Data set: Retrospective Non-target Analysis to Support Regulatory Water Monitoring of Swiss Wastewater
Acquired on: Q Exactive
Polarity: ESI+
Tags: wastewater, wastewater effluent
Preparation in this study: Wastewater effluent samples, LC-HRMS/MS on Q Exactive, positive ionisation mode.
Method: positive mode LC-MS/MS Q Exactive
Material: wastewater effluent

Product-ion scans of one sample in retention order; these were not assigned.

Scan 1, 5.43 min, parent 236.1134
50.010/44
66.884/39
96.971/42
114.078/1000
122.069/73
124.062/180
158.929/60
159.066/62
160.069/169
176.939/104
204.934/92
214.797/53
219.064/75

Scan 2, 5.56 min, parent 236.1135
72.056/37
81.071/23
114.078/1000
124.062/137
126.078/279
158.928/30
159.066/28
160.069/102
173.092/26
176.939/33
186.923/28
192.103/29
204.934/66
214.880/23
219.078/24

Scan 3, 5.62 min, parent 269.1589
126.078/1000
165.140/254
181.085/194
223.107/141
251.103/380

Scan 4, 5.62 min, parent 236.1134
114.078/1000
124.062/121
126.078/432
145.102/44
159.066/47
160.069/138
176.939/57
191.082/66
192.101/39
204.934/150

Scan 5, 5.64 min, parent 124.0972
72.056/60
81.963/1000
84.960/125
102.971/26

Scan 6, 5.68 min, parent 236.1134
70.957/41
72.083/46
79.054/43
81.070/61
114.078/1000
124.062/120
126.078/346
159.065/51
160.069/191
175.106/65
204.934/120
219.082/59

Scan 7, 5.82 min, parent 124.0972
72.056/52
81.963/1000
84.960/132

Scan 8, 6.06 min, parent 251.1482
59.049/89
84.960/20
95.049/31
98.985/1000
122.060/38
126.078/134
129.072/21
137.097/28
144.941/21
158.928/22
176.939/34
204.934/63
205.073/130
233.067/164
233.092/40

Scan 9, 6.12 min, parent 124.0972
72.056/48
81.963/1000
84.056/33
84.960/99
102.971/21
108.056/34
109.064/111

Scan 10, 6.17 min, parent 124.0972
72.056/64
81.963/1000
84.045/22
84.056/20
84.960/97
108.056/22
109.064/81

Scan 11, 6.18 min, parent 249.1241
59.050/112
84.960/25
95.050/22
98.985/1000
122.061/31
126.078/137
191.180/24
205.072/116
233.068/156
233.090/30
246.819/21

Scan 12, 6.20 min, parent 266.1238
77.037/52
104.107/76
186.103/1000
206.082/73
207.052/96
221.067/177
248.091/67
249.062/228

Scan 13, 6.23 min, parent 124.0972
72.056/62
81.963/1000
84.960/96
108.045/26
109.064/21

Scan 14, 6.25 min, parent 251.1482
57.033/25
59.050/119
64.947/21
81.070/26
93.070/31
98.985/1000
107.086/29
109.093/20
109.102/22
111.045/38
112.048/46
126.078/138
141.949/23
204.932/30
205.099/34
233.067/35
233.091/28

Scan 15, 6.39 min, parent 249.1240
59.049/91
84.960/21
95.086/23
98.984/1000
126.078/176
153.848/25
204.934/25
205.072/126
209.068/75
233.094/58

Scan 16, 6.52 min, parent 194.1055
58.066/248
84.960/94
96.068/30
107.049/49
129.982/43
132.102/47
134.060/41
135.044/1000
138.059/58
147.992/32
148.077/54
158.098/56
162.055/35
176.071/128

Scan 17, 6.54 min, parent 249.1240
59.049/91
98.049/22
98.985/1000
126.078/150
138.892/20
142.819/21
142.921/20
171.917/21
184.824/21
191.180/27
233.093/42

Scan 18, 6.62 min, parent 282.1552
50.064/464
70.066/596
81.034/1000
126.078/937
140.071/953
141.055/910
158.098/911
267.805/670

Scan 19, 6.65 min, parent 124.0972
72.056/83
81.963/1000
84.056/23
84.960/69

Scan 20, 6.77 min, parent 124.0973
72.056/97
81.963/1000
84.045/29
84.056/30
84.960/70

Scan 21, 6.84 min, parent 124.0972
72.056/91
81.963/1000
83.069/58
84.056/31
84.960/61
111.032/29

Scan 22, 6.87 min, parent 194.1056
58.065/245
84.960/78
96.068/44
107.049/44
129.982/48
132.102/35
135.044/1000
139.087/20
147.992/35
148.076/53
158.099/84
176.070/51

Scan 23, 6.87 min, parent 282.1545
70.065/33
96.081/29
114.092/38
116.096/22
132.103/115
134.097/20
158.099/31
158.118/31
176.128/27
187.014/20
220.155/1000

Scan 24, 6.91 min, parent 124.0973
72.056/78
81.963/1000
84.045/26
84.056/27
84.960/66

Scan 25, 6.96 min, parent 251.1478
59.050/70
98.984/1000
114.055/23
125.024/26
126.078/180
142.050/23
189.104/22
204.934/23
205.101/22
233.093/45
242.913/20
251.148/167

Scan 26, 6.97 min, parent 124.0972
72.056/104
81.963/1000
84.045/24
84.056/31
84.960/67

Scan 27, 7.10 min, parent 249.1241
59.050/85
98.985/1000
126.078/172
206.093/49
215.083/32
233.092/69

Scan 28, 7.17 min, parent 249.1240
59.050/77
98.985/1000
126.078/175
137.046/31
191.071/27
204.934/27
205.098/30
206.093/114
233.093/39

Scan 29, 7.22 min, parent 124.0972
72.056/121
81.963/1000
84.045/26
84.056/40
84.960/61
108.064/40

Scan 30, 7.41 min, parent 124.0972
57.045/21
72.056/127
81.963/1000
84.045/25
84.056/41
84.960/64

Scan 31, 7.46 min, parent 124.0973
57.045/20
72.056/137
81.963/1000
84.045/25
84.056/45
84.960/70

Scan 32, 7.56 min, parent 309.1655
126.078/22
142.122/27
153.936/20
160.134/138
220.077/86
222.092/46
248.072/37
265.098/1000
292.061/308

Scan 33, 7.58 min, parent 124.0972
57.045/29
72.056/155
81.963/1000
84.045/28
84.056/44
84.960/56

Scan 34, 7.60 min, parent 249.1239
59.049/61
98.985/1000
126.078/225
153.070/22
189.085/23
191.108/55
223.111/21

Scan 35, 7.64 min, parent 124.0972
57.045/24
72.056/125
81.963/1000
84.045/36
84.056/46
84.960/56

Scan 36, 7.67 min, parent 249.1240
59.050/102
95.049/31
98.984/1000
123.117/24
126.078/208
133.102/22
153.072/25
193.073/89
205.099/25
233.150/22

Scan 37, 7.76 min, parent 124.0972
57.045/27
72.056/144
81.963/1000
84.045/27
84.056/46
84.960/74

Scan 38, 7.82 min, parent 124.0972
57.045/24
72.056/175
81.963/1000
84.045/20
84.056/47
84.960/53
97.051/22

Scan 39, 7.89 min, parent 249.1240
59.050/121
98.985/1000
126.078/214
205.098/20
223.110/26
223.145/46

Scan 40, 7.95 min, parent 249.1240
59.049/92
95.050/25
96.045/42
98.985/1000
126.078/195
188.095/133
191.181/24
205.085/21
223.047/60
233.095/36

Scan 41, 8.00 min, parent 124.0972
57.045/33
72.056/152
81.963/1000
84.045/21
84.056/41
84.081/31
84.960/58

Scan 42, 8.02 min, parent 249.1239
59.049/125
83.953/20
98.984/1000
126.078/229
172.138/21
180.100/22
233.035/20
233.057/27
233.093/23
234.063/21

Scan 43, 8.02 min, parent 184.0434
58.065/28
88.076/32
102.092/202
107.960/196
111.092/21
138.092/34
139.123/42
148.040/217
151.950/27
166.050/1000
166.087/28

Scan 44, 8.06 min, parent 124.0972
57.045/23
72.056/171
81.963/1000
84.045/24
84.056/48
84.960/63
99.067/24

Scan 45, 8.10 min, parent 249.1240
59.050/100
95.086/22
98.984/1000
116.995/24
117.055/30
121.101/21
126.078/273
136.063/39
187.113/25
191.070/21
191.180/25
233.057/27
233.129/27

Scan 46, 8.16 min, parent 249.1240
59.049/101
95.050/23
98.985/1000
126.078/237
136.062/38
137.096/30
145.102/25
153.070/34
205.123/29
206.082/105

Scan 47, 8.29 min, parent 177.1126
86.943/50
98.985/22
100.959/404
102.092/28
102.938/23
126.078/107
130.933/23
131.086/22
144.948/58
149.024/164
160.051/1000
162.959/43

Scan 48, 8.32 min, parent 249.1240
59.050/128
98.985/1000
126.078/239
137.072/48
185.091/24

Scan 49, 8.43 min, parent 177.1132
86.943/106
96.995/52
100.959/1000
102.092/44
102.938/82
114.077/41
126.078/277
130.932/40
131.086/42
144.949/140
148.944/54
149.024/350
149.071/70
159.047/46
159.081/55
160.051/191
162.959/93
177.114/54

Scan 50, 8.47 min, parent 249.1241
59.049/148
95.049/34
98.985/1000
126.078/297
149.024/34
163.150/22
205.085/29
233.131/23

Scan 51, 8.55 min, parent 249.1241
59.050/147
81.034/31
95.049/20
98.985/1000
126.078/236
137.096/26
163.076/21
163.113/25

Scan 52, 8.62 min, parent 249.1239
59.050/167
81.034/21
98.984/1000
117.054/20
126.078/207
145.102/23
173.132/28
233.129/38

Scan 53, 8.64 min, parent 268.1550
126.078/1000
138.078/67
181.085/84
205.122/72
210.109/131

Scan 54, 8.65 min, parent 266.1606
58.954/24
104.108/32
112.087/32
117.055/41
126.078/43
150.078/306
182.050/169
194.050/1000
231.070/71
248.097/126

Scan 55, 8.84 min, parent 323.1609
80.873/92
83.060/206
96.069/201
96.936/81
134.028/211
135.030/70
166.834/79
191.001/76
191.882/80
218.126/121
221.223/85
230.021/95
244.038/100
263.137/1000
307.165/214

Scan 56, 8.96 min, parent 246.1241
56.050/30
70.065/45
83.061/63
84.081/73
85.028/32
85.065/68
96.081/54
104.050/67
114.092/1000
156.102/32
159.092/31
168.103/35
186.113/129
204.114/92
218.082/56
228.116/173

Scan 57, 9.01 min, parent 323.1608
80.948/395
83.060/818
166.181/342
263.137/908
307.164/1000

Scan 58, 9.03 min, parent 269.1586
58.970/68
79.054/82
79.962/75
80.948/81
95.086/75
126.078/1000
135.118/81
181.134/420
210.112/99
241.131/96

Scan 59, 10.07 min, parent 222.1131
58.066/601
59.073/85
91.054/236
113.954/185
119.049/684
126.078/140
135.044/144
163.040/364
163.077/142
176.070/415
176.108/142
177.128/166
178.123/674
194.082/111
204.103/336
222.116/1000

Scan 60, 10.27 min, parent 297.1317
94.054/33
99.081/40
212.071/77
253.109/160
279.088/1000
283.032/44
